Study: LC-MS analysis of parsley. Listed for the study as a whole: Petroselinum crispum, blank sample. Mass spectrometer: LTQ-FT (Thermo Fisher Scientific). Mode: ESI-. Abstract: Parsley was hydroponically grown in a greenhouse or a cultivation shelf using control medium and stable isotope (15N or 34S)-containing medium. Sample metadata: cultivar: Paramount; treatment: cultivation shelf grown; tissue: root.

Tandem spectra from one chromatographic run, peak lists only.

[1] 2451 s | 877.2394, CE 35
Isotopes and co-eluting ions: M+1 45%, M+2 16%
S (>33%) | 715.2942, 716.3810
M (8-33%) | 547.2167, 548.2536, 565.2473
W (<8%) | 566.3774

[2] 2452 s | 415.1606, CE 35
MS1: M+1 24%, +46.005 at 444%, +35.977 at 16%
S (>33%) | 148.9104, 191.0114
M (8-33%) | 130.9960, 142.9849, 160.9102, 187.0891, 211.1888, 220.9237, 250.9101, 275.1903, 293.0870, 311.0269, 327.2961
W (<8%) | 178.9637, 206.9351, 219.7710, 235.1243, 253.2483, 280.9583, 309.2706, 328.1487, 371.0246, 397.1791

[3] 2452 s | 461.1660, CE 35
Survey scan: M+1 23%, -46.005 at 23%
S (>33%) | 415.4281, 416.2576
M (8-33%) | 293.1451, 306.0397, 367.3159
W (<8%) | 241.2013, 329.1208, 374.2047, 375.2944, 400.0858, 425.2280, 426.3163

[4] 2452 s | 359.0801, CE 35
S (>33%) | 205.1180, 315.1437
M (8-33%) | 139.0638, 248.0772, 249.1897, 279.1296
W (<8%) | 122.0862, 137.0672, 168.1144, 187.2186, 235.1561, 341.1115

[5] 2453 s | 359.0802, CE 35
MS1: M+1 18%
S (>33%) | 205.0774, 315.1007
M (8-33%) | 137.0840, 139.0577, 249.0971, 279.0518
W (<8%) | 122.0792, 124.0092, 168.0199, 187.1442, 235.0982, 248.0963, 341.1566

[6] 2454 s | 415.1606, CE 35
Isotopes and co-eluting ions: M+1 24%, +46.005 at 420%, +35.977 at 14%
S (>33%) | 148.9376, 191.0232
M (8-33%) | 130.9810, 143.1062, 160.8956, 187.1310, 211.0840, 221.0145, 250.9443, 275.2487, 293.1644, 309.2776, 311.0495, 327.2163, 368.8619, 397.3181
W (<8%) | 167.1226, 179.0924, 195.9738, 241.1974, 269.2446, 283.1023, 315.3656, 328.1443, 343.2442, 353.1075, 354.9349, 371.1842

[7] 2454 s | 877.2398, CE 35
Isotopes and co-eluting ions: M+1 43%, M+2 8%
S (>33%) | 715.2911, 716.3598
M (8-33%) | 547.2794, 565.2902
W (<8%) | 548.3209, 566.3163

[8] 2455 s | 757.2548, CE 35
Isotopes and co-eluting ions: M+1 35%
S (>33%) | 638.3895, 712.1726, 714.2730, 725.8616, 740.5143
M (8-33%) | 267.1693, 272.1802, 280.9459, 458.0685, 549.5842, 552.1232, 570.1268, 596.1586, 610.3386, 629.6628, 671.5664, 680.5778, 696.2527, 710.4686
W (<8%) | 318.2139, 363.2086, 446.4581, 514.5382, 579.8778, 639.8833, 657.6449, 667.3771, 739.5187

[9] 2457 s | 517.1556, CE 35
S (>33%) | 164.0800, 179.0899
M (8-33%) | 337.0943, 341.2291
W (<8%) | 277.0033, 319.1398

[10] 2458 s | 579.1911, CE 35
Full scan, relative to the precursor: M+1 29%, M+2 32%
S (>33%) | 383.2276
M (8-33%) | 371.1990, 531.2076, 532.8327, 543.3272, 561.1226
W (<8%) | 195.0155, 323.3108, 345.0632, 353.2056, 375.1481, 403.2999, 427.3703, 437.2841, 473.2740, 483.3571, 491.1897, 492.6685, 505.4680, 535.1755, 549.2582

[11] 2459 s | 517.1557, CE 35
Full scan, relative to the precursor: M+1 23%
S (>33%) | 164.0067, 179.0906
M (8-33%) | 337.1911
W (<8%) | 174.9845, 341.3076, 499.1179

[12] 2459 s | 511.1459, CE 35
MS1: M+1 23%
S (>33%) | 464.3970, 465.3297, 467.3914
M (8-33%) | 311.1562, 312.1954, 313.1700, 315.1287, 334.9863, 347.3378, 349.2519, 449.1439, 492.3027, 493.2339
W (<8%) | 174.9412, 184.9654, 246.9867, 263.0275, 270.2640, 283.2269, 331.2506, 332.2373, 373.2404, 395.3387, 403.0836, 451.3891, 463.2064, 466.7772, 491.2057

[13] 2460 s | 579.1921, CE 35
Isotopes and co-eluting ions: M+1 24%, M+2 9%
S (>33%) | 371.1405, 383.2415, 532.8951
M (8-33%) | 345.1175, 381.3658, 530.9858, 535.2202, 543.4426, 561.2000
W (<8%) | 201.1715, 297.2305, 341.0093, 374.9094, 387.3951, 398.2161, 399.3795, 403.2701, 427.2736, 437.2060, 491.3915, 505.3830, 519.4671, 531.6105

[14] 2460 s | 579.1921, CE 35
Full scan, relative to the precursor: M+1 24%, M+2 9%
S (>33%) | 372.3121, 384.2153, 533.8174
M (8-33%) | 254.0259, 376.0767, 381.2936, 383.2908, 399.2769, 532.6550, 534.4388, 536.2524, 544.5244, 561.1917, 562.4341
W (<8%) | 238.1119, 329.1212, 344.3669, 377.1452, 394.2884, 400.3077, 417.0403, 459.1661, 480.2403, 484.3610, 494.4844, 495.2811, 505.5027, 550.4403

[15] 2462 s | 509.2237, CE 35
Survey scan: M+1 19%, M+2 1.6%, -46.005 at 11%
S (>33%) | 464.2938
M (8-33%) | 311.0842, 312.1677, 347.2758, 449.3530, 463.2580, 466.2989, 491.3804, 492.2963
W (<8%) | 167.0302, 174.8512, 348.2365, 447.1995, 482.1004

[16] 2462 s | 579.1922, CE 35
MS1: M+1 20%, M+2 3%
S (>33%) | 371.1931, 372.1909, 533.7436
M (8-33%) | 381.3561, 384.3319, 543.3299
W (<8%) | 376.0435, 383.3555, 499.7663, 531.3073, 536.4435, 544.4682, 560.2000, 561.3547

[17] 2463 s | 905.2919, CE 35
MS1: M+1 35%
S (>33%) | 371.1453
M (8-33%) | 860.6674
W (<8%) | 440.2234, 533.3170, 537.1924, 729.1318, 817.3054, 846.3160, 861.4080, 887.4688

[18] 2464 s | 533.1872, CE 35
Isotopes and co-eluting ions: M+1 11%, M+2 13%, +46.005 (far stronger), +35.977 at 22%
S (>33%) | 445.2701, 472.2258, 489.9268
M (8-33%) | 299.0505, 382.0279, 386.1287, 424.7168, 425.4240, 447.3278, 471.4955, 487.2253, 488.3289
W (<8%) | 205.0742, 281.1298, 285.2231, 301.2479, 357.0118, 371.3749, 414.3672, 441.1180, 458.8164, 491.5073, 497.4926, 513.4988

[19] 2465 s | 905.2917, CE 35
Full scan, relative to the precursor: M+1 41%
S (>33%) | 371.1247
W (<8%) | 867.5196

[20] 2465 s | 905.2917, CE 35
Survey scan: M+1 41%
S (>33%) | 371.1672
M (8-33%) | 372.2386, 887.4068
W (<8%) | 306.0904, 491.2624, 533.1436, 820.2873, 869.5256, 873.7885, 881.5768, 888.5346

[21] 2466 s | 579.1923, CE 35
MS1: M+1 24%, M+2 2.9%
S (>33%) | 177.0485, 373.0599, 507.7650, 534.1921, 534.9398, 537.2374, 545.5118
M (8-33%) | 237.0237, 285.3074, 287.2050, 371.2593, 372.2704, 405.3711, 413.1579, 416.1226, 418.7625, 420.3192, 431.3422, 443.3502, 493.5211, 495.1594, 506.8690, 509.6755, 532.1091, 539.6124, 561.1013, 563.4221
W (<8%) | 347.2765

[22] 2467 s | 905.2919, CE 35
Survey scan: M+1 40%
S (>33%) | 371.2082
M (8-33%) | 372.2306, 647.2117
W (<8%) | 469.1830, 530.3927, 534.4388, 537.3252, 598.3588, 612.2216, 632.2211, 668.1237, 711.4279, 723.5916, 776.2852, 823.6247, 888.1448

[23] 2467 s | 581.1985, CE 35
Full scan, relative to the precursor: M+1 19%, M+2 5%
S (>33%) | 371.1371, 372.1894, 373.2181, 534.1486, 534.9330
M (8-33%) | 177.1995, 413.1803, 419.0266, 507.4444, 537.3588, 545.4675
W (<8%) | 228.1728, 345.3705, 355.0314, 375.7242, 383.3549, 405.4962, 439.1053, 442.9730, 467.1524, 495.2934, 532.6779, 561.0063, 562.2468, 563.3990

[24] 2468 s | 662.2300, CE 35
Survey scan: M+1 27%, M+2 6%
S (>33%) | 371.2188
W (<8%) | 209.0103, 345.2985, 500.1995, 618.2236, 643.4832, 644.5961

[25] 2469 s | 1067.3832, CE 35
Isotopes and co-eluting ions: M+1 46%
S (>33%) | 517.2070, 695.0861, 955.6315, 1002.5107, 1036.3499
M (8-33%) | 484.4331, 505.1824, 532.3879, 694.3576, 755.2668, 756.3151, 772.5469, 789.2307, 881.4513, 905.1516, 986.8254, 1048.7822

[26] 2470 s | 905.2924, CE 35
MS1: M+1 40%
S (>33%) | 371.1754, 372.2281
M (8-33%) | 347.0416, 373.2169, 430.9798, 480.9233, 537.1451, 731.4101, 745.2620, 844.5883, 863.3361, 885.2149, 889.1636
W (<8%) | 283.0082, 326.1415, 423.2005, 482.3389, 535.3437, 582.2939, 619.5754, 621.2760, 653.1948, 699.6428, 737.1483, 773.4003, 777.8998, 782.9659, 845.5936

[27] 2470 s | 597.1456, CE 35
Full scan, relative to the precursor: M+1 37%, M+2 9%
S (>33%) | 429.2187, 447.2957
M (8-33%) | 417.2250, 565.2080
W (<8%) | 315.1863, 461.1881, 579.4122

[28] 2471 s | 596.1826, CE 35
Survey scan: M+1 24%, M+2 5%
S (>33%) | 429.3019, 447.2888
M (8-33%) | 315.1585, 399.1583, 551.2460, 565.2964
W (<8%) | 345.2779, 371.3519, 400.3802, 434.2650, 461.2585

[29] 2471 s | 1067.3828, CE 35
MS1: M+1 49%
S (>33%) | 869.3993, 887.5448, 905.6378
M (8-33%) | 400.3209, 587.1071, 733.3310, 754.3297, 760.6869, 807.7288, 1001.8060

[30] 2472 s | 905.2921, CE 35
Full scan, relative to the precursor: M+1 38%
S (>33%) | 371.1759, 372.2378
M (8-33%) | 342.9201, 373.2048, 535.3919, 551.6320, 745.3224, 863.3569, 876.6296, 885.0081
W (<8%) | 254.1743, 283.2008, 445.0974, 448.8146, 490.3560, 493.5303, 538.2393, 539.2144, 597.9174, 623.2422, 888.2344, 889.2991

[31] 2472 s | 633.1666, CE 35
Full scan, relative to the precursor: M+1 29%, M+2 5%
S (>33%) | 586.4914, 587.2446, 589.3461
M (8-33%) | 458.4379, 460.1064, 471.1131, 585.7842, 588.3264, 614.4647
W (<8%) | 233.0805, 253.2043, 260.8238, 301.1278, 303.0950, 371.3033, 372.2148, 425.1151, 432.1403, 434.3284, 457.2232, 459.3748, 499.1020, 528.7059, 557.4203, 605.2529, 615.4908

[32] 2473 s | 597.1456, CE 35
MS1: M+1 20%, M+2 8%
S (>33%) | 429.2083, 447.2916
M (8-33%) | 565.2950
W (<8%) | 315.2219, 417.2784

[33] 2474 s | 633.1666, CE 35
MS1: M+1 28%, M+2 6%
S (>33%) | 587.2831, 589.3312
M (8-33%) | 458.2539, 459.4348, 460.2939, 586.1641, 614.5511, 615.5579
W (<8%) | 194.2315, 204.9284, 214.9783, 267.1399, 301.0370, 391.1149, 415.2686, 430.3152, 431.4366, 434.3582, 444.3508, 471.3191, 499.0185, 547.3589, 558.3350, 571.5144, 572.3886, 573.4274, 574.4698, 604.3291

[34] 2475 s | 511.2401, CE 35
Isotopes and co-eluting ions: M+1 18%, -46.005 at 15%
S (>33%) | 465.2800
M (8-33%) | 467.2989
W (<8%) | 379.3289, 451.3159

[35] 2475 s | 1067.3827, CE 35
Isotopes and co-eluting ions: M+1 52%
S (>33%) | 375.1035, 443.2499, 641.3591, 1049.4917, 1050.2876
M (8-33%) | 594.6160, 696.2705, 761.5843, 817.5548, 881.3828, 1005.4979

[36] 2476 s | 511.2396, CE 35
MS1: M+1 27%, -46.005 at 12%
S (>33%) | 465.3466
W (<8%) | 467.1547

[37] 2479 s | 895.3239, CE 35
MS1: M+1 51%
S (>33%) | 371.2222, 523.2666, 733.2685
M (8-33%) | 318.2921, 497.2881, 503.1204, 505.1190, 545.3658, 563.4084, 689.2695, 720.2125, 721.1117, 773.7197, 797.3970, 836.6134, 850.2190, 851.5244, 876.4223, 877.3340
W (<8%) | 249.0045, 360.8866, 470.1815, 522.0087, 561.2104, 568.3304, 664.1597, 803.7576, 806.3348

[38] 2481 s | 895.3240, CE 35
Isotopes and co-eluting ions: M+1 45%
S (>33%) | 371.1578, 733.2941, 836.2480, 851.2628
M (8-33%) | 523.0720, 555.3486, 734.3668, 791.4018, 850.4356, 868.9641, 871.5967, 877.3841
W (<8%) | 285.1774, 428.2830, 463.0750, 515.3572, 521.5009, 547.3347, 579.4907, 599.4265, 615.1080, 687.0771, 697.3257, 732.5049, 734.9731, 779.7152, 805.4680, 880.4510

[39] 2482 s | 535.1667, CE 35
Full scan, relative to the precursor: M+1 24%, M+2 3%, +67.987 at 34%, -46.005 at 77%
S (>33%) | 373.2728
M (8-33%) | 403.4924, 445.4756, 493.2912, 517.6194
W (<8%) | 194.2278, 299.0703, 300.2745, 334.9847, 341.3006, 355.2634, 389.0951, 407.2737, 417.4445, 433.9329, 447.2646, 477.4152, 507.4106, 516.3881

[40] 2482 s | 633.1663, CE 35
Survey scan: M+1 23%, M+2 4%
S (>33%) | 590.3447
M (8-33%) | 588.2239, 589.4161, 616.2546
W (<8%) | 304.0324, 598.4588, 615.2194

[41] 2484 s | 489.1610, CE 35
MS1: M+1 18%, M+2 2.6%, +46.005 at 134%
S (>33%) | 167.0600
W (<8%) | 152.0304, 321.0909

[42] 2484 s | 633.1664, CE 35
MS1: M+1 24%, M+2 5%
S (>33%) | 590.3164
M (8-33%) | 588.2482, 589.6467, 615.5048
W (<8%) | 217.1752, 305.1754, 338.2526, 434.2466, 445.3719, 500.1685, 512.2687, 603.9014, 611.9654, 616.1414

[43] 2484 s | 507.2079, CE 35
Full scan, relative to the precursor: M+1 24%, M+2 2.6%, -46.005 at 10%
S (>33%) | 463.2757
M (8-33%) | 462.4108
W (<8%) | 311.2156, 465.3026

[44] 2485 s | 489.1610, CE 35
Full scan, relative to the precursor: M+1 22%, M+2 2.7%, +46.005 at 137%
S (>33%) | 166.9651
M (8-33%) | 151.9908
W (<8%) | 321.1975

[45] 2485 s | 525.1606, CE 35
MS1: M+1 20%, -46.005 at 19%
S (>33%) | 349.3257
M (8-33%) | 463.2520, 507.2720
W (<8%) | 362.3696, 363.3961, 481.3856

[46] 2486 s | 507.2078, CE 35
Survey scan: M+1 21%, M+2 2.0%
S (>33%) | 463.2776
M (8-33%) | 311.1528
W (<8%) | 465.2651

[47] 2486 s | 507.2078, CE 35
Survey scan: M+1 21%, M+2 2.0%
S (>33%) | 461.2496, 462.2622
W (<8%) | 331.3357, 345.1522, 346.2212, 447.2209, 463.1781, 464.1620, 489.3310

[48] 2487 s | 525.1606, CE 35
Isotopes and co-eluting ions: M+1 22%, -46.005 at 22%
S (>33%) | 349.2146
M (8-33%) | 507.2883
W (<8%) | 331.2688, 362.4406, 463.3773

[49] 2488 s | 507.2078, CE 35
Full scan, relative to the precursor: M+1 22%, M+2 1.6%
S (>33%) | 462.3490
M (8-33%) | 461.3328
W (<8%) | 346.1593, 447.2206, 448.2843, 464.2814, 489.4663

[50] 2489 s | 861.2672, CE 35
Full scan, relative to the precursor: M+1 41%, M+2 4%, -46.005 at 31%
S (>33%) | 371.2090
M (8-33%) | 817.2001
W (<8%) | 249.0730, 252.8522, 305.1452, 470.2350, 507.3936, 565.4157, 577.2963, 579.3824, 587.0320, 699.5190, 727.2920, 739.6868, 775.2582, 814.7318, 842.5941

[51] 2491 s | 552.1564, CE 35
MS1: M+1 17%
S (>33%) | 254.1561, 354.1036, 489.1193, 509.4251, 515.5982, 516.3221, 534.0776
M (8-33%) | 245.2262, 273.1674, 325.8749, 330.2343, 344.3890, 345.1835, 360.3292, 368.3007, 379.3915, 390.2841, 401.9286, 413.1301, 469.4408, 478.1305, 490.4090, 506.3617, 508.5558, 512.0463, 514.7000, 522.1015, 531.8893
